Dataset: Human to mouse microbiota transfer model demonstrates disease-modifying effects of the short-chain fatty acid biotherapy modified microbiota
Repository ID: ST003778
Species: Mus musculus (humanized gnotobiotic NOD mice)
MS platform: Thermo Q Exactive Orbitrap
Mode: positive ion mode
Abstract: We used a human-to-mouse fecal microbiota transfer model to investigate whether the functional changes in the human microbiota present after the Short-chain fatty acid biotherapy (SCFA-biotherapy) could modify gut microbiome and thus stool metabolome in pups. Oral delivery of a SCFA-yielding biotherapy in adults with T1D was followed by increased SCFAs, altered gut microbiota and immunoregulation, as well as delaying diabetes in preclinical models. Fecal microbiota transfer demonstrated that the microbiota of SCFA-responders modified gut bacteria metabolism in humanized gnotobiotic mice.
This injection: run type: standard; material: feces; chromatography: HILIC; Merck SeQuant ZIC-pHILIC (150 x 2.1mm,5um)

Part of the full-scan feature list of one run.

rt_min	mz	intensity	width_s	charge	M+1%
3.93	277.1431	1.5e5	13	-	-
3.94	173.1735	2.8e5	13	-	-
3.94	200.0745	2.6e5	20	-	-
3.94	227.2122	1.8e5	14	-	-
3.94	224.0893	1.7e5	10	-	-
3.94	85.0285	1.5e5	9	-	-
3.94	180.1024	1.4e5	8	-	-
3.96	207.0793	2.4e5	15	-	-
3.96	285.0949	2.3e5	30	-	-
3.96	331.7560	2.2e5	18	-	-
3.96	189.1128	2.1e5	9	-	-
3.96	268.1915	1.9e5	19	-	-
3.96	128.9489	1.7e5	7	-	-
3.96	679.4517	1.5e5	14	-	-
3.97	111.0442	3.8e5	25	-	-
3.97	129.0549	3.2e5	14	-	-
3.97	133.0650	2.9e5	18	-	-
3.97	351.7520	2.5e5	24	-	-
3.97	253.1336	2.2e5	20	-	-
3.97	281.1287	2.2e5	26	-	-
3.97	282.2049	2.1e5	20	-	-
3.97	227.1284	2.1e5	25	-	-
3.97	682.5200	1.3e5	38	-	-
3.97	343.1543	1.2e5	8	-	-
3.99	183.1386	4.1e5	21	-	-
3.99	168.1236	3.6e5	17	-	-
3.99	225.1489	3.3e5	20	-	-
3.99	202.1444	2.5e5	24	-	-
3.99	251.1645	2.5e5	29	-	-
3.99	340.2166	2.3e5	77	-	-
3.99	181.1228	2.2e5	40	-	-
3.99	232.0972	2.1e5	28	-	-
3.99	267.1231	1.9e5	25	-	-
3.99	221.0817	1.9e5	18	-	-
3.99	111.0806	1.8e5	28	-	-
3.99	243.1598	1.7e5	25	-	-
3.99	343.3079	1.6e5	13	-	-
3.99	243.1833	1.5e5	9	-	-
3.99	140.0788	1.3e5	8	-	-
3.99	255.2322	1.2e5	8	-	-
4.00	116.0531	2.4e5	37	-	-
4.00	201.1493	2.4e5	27	-	-
4.00	190.0720	2.2e5	19	-	-
4.00	123.0807	2.1e5	42	-	-
4.00	312.2380	1.4e5	14	-	-
4.00	679.5725	1.3e5	14	-	-
4.00	212.0337	1.3e5	5	-	-
4.02	195.0659	2.1e5	31	-	-
4.02	154.0865	1.6e5	16	-	-
4.02	652.4122	1.5e5	15	-	-
4.02	358.2438	1.4e5	12	-	-
4.02	400.2904	1.1e5	7	-	-
4.04	215.1844	3.4e5	17	-	-
4.04	218.1545	2.9e5	15	-	-
4.04	246.1703	2.5e5	25	-	-
4.04	207.2361	2.0e5	17	-	-
4.04	256.1657	1.7e5	13	-	-
4.04	161.1329	1.3e5	8	-	-
4.04	212.1740	1.2e5	8	-	-
4.05	211.1335	3.3e5	26	-	-
4.05	210.1493	2.3e5	14	-	-
4.05	608.3865	1.6e5	25	-	-
4.05	164.1075	1.5e5	30	-	-
4.05	294.2068	1.2e5	9	-	-
4.07	277.2306	3.5e5	11	-	-
4.07	295.2114	2.2e5	19	-	-
4.07	241.1438	1.7e5	42	-	-
4.08	180.1598	2.7e5	15	-	-
4.08	201.1685	2.6e5	16	-	-
4.08	170.1543	1.7e5	10	-	-
4.08	203.1286	1.6e5	16	-	-
4.08	238.1793	1.6e5	31	-	-
4.08	185.1543	1.5e5	22	-	-
4.08	357.2821	1.4e5	35	-	-
4.08	265.1797	9.8e4	7	-	-
4.08	298.2021	9.6e4	8	-	-
4.10	115.0756	3.5e5	17	-	-
4.10	122.0716	2.1e5	8	-	-
4.10	244.1554	1.7e5	24	-	-
4.10	173.1656	1.6e5	23	-	-
4.10	258.1345	1.5e5	10	-	-
4.10	202.1080	1.2e5	22	-	-
4.10	342.2478	1.1e5	4	-	-
4.11	328.1969	2.1e5	15	-	-
4.11	209.0813	2.1e5	26	-	-
4.11	197.1179	1.8e5	49	-	-
4.11	219.1385	1.8e5	31	-	-
4.11	214.1442	1.0e5	34	-	-
4.11	153.0550	9.6e4	5	-	-
4.11	271.0951	9.6e4	7	-	-
4.13	284.1712	4.1e5	13	-	-
4.13	281.1963	1.2e5	10	-	-
4.13	129.0913	1.2e5	23	-	-
4.13	294.1182	1.1e5	8	-	-
4.15	232.1548	2.4e5	23	-	-
4.15	228.1600	1.9e5	20	-	-
4.16	145.0974	1.4e5	10	-	-
4.18	314.2178	4.1e5	16	-	-
4.18	520.3342	2.9e5	18	-	-
4.18	178.0999	2.1e5	13	-	-
4.18	194.1030	2.0e5	13	-	-
4.18	262.1653	1.7e5	20	-	-
4.18	114.0666	1.6e5	10	-	-
4.18	177.0766	1.4e5	6	-	-
4.18	260.1861	1.4e5	18	-	-
4.18	273.0976	1.3e5	20	-	-
4.18	115.0392	1.3e5	25	-	-
4.18	221.1173	1.2e5	19	-	-
4.18	169.1340	1.1e5	20	-	-
4.19	176.1075	2.7e5	18	-	-
4.19	564.3597	2.4e5	19	-	-
4.19	302.2326	1.4e5	11	-	-
4.19	372.3106	1.3e5	19	-	-
4.21	263.0948	2.6e5	15	-	-
4.21	163.1485	1.0e5	16	-	-
4.23	187.1336	2.3e5	23	-	-
4.23	371.3277	1.9e5	15	-	-
4.23	282.1469	1.3e5	13	-	-
4.23	230.1391	1.2e5	8	-	-
4.23	226.9051	1.2e5	40	-	-
4.23	191.1284	1.2e5	7	-	-
4.23	204.1389	1.1e5	34	-	-
4.23	356.2284	9.5e4	14	-	-
4.23	200.1743	9.1e4	9	-	-
4.23	182.1182	9.0e4	38	-	-
4.24	476.3057	2.9e5	18	-	-
4.24	253.1650	2.7e5	14	-	-
4.24	218.1392	2.5e5	18	-	-
4.24	180.1753	2.1e5	13	-	-
4.24	192.1598	1.9e5	15	-	-
4.24	181.1591	1.6e5	28	-	-
4.24	158.0968	9.2e4	23	-	-
4.24	230.1179	8.2e4	5	-	-
4.24	215.1751	7.7e4	8	-	-
4.24	245.1753	7.7e4	6	-	-
4.26	315.1105	1.9e5	42	-	-
4.26	159.1173	1.8e5	17	-	-
4.26	227.2123	1.4e5	14	-	-
4.26	283.1529	1.2e5	22	-	-
4.26	294.2070	8.6e4	37	-	-
4.27	131.1070	3.7e5	14	-	-
4.27	240.1433	2.7e5	38	-	-
4.27	253.1335	1.4e5	18	-	-
4.27	702.4969	1.3e5	48	-	-
4.27	170.1543	1.1e5	46	-	-
4.27	178.1232	8.4e4	14	-	-
4.29	171.0657	3.3e5	13	-	-
4.29	184.1338	2.1e5	32	-	-
4.29	254.1605	1.7e5	18	-	-
4.29	222.1129	1.5e5	49	-	-
4.31	343.1542	1.3e5	20	-	-
4.31	165.1279	1.1e5	11	-	-
4.31	311.1132	1.0e5	14	-	-
4.31	322.1875	1.0e5	27	-	-
4.31	293.1024	9.7e4	21	-	-
4.32	173.1371	2.5e5	36	-	-
4.32	226.1441	1.6e5	31	-	-
4.34	340.3027	1.9e5	48	-	-
4.34	410.3270	1.7e5	23	-	-
4.34	342.2663	1.1e5	14	-	-
4.34	153.1024	9.1e4	7	-	-
4.34	149.0964	8.9e4	35	-	-
4.34	167.0903	8.7e4	8	-	-
4.35	432.2809	3.8e5	17	1	27
4.35	182.1545	2.4e5	26	-	-
4.35	127.1120	2.3e5	27	-	-
4.35	98.0714	1.4e5	13	-	-
4.35	140.0821	9.4e4	10	-	-
4.37	307.0968	1.6e5	32	-	-
4.37	208.1338	9.3e4	19	-	-
4.37	180.1599	8.6e4	10	-	-
4.37	230.1179	8.1e4	20	-	-
4.39	268.1759	2.9e5	26	-	-
4.39	226.1656	1.9e5	16	-	-
4.39	126.0552	1.1e5	20	-	-
4.39	340.3277	9.1e4	4	-	-
4.39	169.0500	7.7e4	15	-	-
4.40	117.0912	3.0e5	31	-	-
4.40	298.1861	1.2e5	23	-	-
4.40	389.2572	1.2e5	18	-	-
4.40	211.1441	8.1e4	40	-	-
4.42	254.0877	1.6e5	14	-	-
4.42	215.1278	1.6e5	45	-	-
4.42	177.0916	9.1e4	12	-	-
4.42	100.0394	8.7e4	8	-	-
4.43	116.0708	2.4e5	30	-	-
4.43	85.0641	1.1e5	46	-	-
4.43	240.2325	1.0e5	20	-	-
4.45	178.1079	3.2e5	21	-	-
4.45	271.1525	9.6e4	20	-	-
4.47	220.0971	1.0e5	15	-	-
4.47	236.0738	7.7e4	9	-	-
4.48	223.1545	3.4e5	24	-	-
4.48	270.1341	8.3e4	18	-	-
4.48	255.1593	7.9e4	8	-	-
4.50	221.0814	1.6e5	28	-	-
4.50	344.2987	1.2e5	28	-	-
4.50	235.0807	8.5e4	6	-	-
4.51	213.1686	1.1e5	20	-	-
4.51	165.0663	1.1e5	34	-	-
